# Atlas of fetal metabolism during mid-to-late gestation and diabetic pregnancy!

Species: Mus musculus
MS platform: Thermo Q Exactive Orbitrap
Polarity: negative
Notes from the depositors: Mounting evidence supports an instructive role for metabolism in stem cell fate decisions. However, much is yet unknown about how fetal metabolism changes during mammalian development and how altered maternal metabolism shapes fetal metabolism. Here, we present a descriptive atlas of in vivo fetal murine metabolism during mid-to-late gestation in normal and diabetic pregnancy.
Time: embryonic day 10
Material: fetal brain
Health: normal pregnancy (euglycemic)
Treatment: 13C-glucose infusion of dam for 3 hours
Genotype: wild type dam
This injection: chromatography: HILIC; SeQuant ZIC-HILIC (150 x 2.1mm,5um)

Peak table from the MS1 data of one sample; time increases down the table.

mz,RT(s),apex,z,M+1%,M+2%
137.0231,953,8.0e3,-,-,-
377.8588,953,7.8e3,-,-,-
180.9570,957,1.1e5,1,15,-
262.9073,957,4.9e4,-,-,-
294.9109,957,4.1e4,-,-,-
306.8966,957,3.7e4,-,-,-
344.8519,957,1.7e4,-,-,-
326.8507,957,1.3e4,-,-,-
118.0076,957,1.3e4,-,-,-
312.8752,957,1.1e4,-,-,-
258.9472,957,1.1e4,-,-,-
280.8726,957,1.1e4,-,-,-
271.9072,957,9.7e3,-,-,-
450.8156,957,9.4e3,-,-,-
352.8681,957,9.2e3,-,-,-
222.9142,960,1.4e5,-,-,-
312.0105,960,5.0e4,-,-,-
288.8860,960,3.5e4,-,-,-
272.0182,960,2.5e4,-,-,-
227.9151,960,1.2e4,-,-,-
290.8878,960,1.2e4,-,-,-
138.9815,960,1.1e4,-,-,-
194.9635,960,1.1e4,-,-,-
280.8816,960,1.1e4,-,-,-
486.8203,960,8.2e3,-,-,-
204.9122,963,1.5e5,-,-,-
246.9292,963,1.1e5,1,15,18
312.9011,963,5.4e4,-,-,-
260.9228,963,2.5e4,-,-,-
320.8900,963,2.4e4,-,-,-
342.8723,963,2.2e4,-,-,-
316.8922,963,2.1e4,-,-,-
72.9683,963,2.0e4,-,-,-
247.9114,963,1.9e4,-,-,-
323.8735,963,1.9e4,-,-,-
520.8082,963,1.8e4,-,-,-
355.8773,963,1.6e4,-,-,-
442.8306,963,1.5e4,-,-,-
343.8697,963,1.2e4,-,-,-
206.9104,963,1.1e4,-,-,-
144.0652,963,1.1e4,-,-,-
412.8477,963,9.4e3,-,-,-
298.9395,963,8.5e3,-,-,-
412.9854,963,8.2e3,-,-,-
244.9051,967,1.2e5,-,-,-
328.8783,967,8.2e4,-,-,-
264.9077,967,4.8e4,-,-,-
114.9502,967,2.4e4,-,-,-
426.8540,967,2.3e4,-,-,-
146.9646,967,2.2e4,-,-,-
460.8419,967,2.1e4,-,-,-
482.8249,967,1.8e4,-,-,-
410.8232,967,1.2e4,-,-,-
229.9501,967,8.7e3,-,-,-
346.8439,967,8.5e3,-,-,-
246.9033,967,8.1e3,-,-,-
226.9358,967,7.4e3,-,-,-
310.8770,971,9.9e4,-,-,-
416.8409,971,8.8e4,-,-,-
350.8692,971,8.2e4,-,-,-
394.8493,971,7.1e4,-,-,-
352.8933,971,4.9e4,-,-,-
418.8650,971,4.2e4,-,-,-
377.9820,971,4.0e4,-,-,-
370.8716,971,3.8e4,-,-,-
434.8413,971,3.6e4,-,-,-
448.8359,971,3.6e4,-,-,-
239.9288,971,3.1e4,-,-,-
300.9159,971,3.1e4,-,-,-
330.8798,971,2.9e4,-,-,-
335.8819,971,2.7e4,-,-,-
368.8676,971,2.5e4,-,-,-
286.9218,971,2.1e4,-,-,-
382.8638,971,1.6e4,-,-,-
505.9893,971,9.9e3,-,-,-
127.0499,971,9.9e3,-,-,-
303.9017,974,8.6e4,-,-,-
344.8761,974,8.5e4,-,-,-
291.8946,974,8.4e4,-,-,-
372.8923,974,7.7e4,-,-,-
397.8580,974,7.5e4,-,-,-
364.8720,974,7.1e4,-,-,-
336.8875,974,7.1e4,-,-,-
438.8641,974,6.4e4,-,-,-
250.9199,974,6.2e4,-,-,-
373.8844,974,6.0e4,-,-,-
311.8904,974,5.9e4,-,-,-
389.8691,974,5.6e4,-,-,-
384.8752,974,5.3e4,-,-,-
258.9087,974,3.7e4,-,-,-
470.8372,974,3.5e4,-,-,-
436.8436,974,3.5e4,-,-,-
522.8045,974,3.2e4,-,-,-
500.8121,974,2.8e4,-,-,-
313.9017,974,2.7e4,-,-,-
628.7683,974,2.5e4,-,-,-
283.9058,974,2.4e4,-,-,-
371.8696,974,2.3e4,-,-,-
378.8724,974,2.2e4,-,-,-
474.8310,974,2.0e4,-,-,-
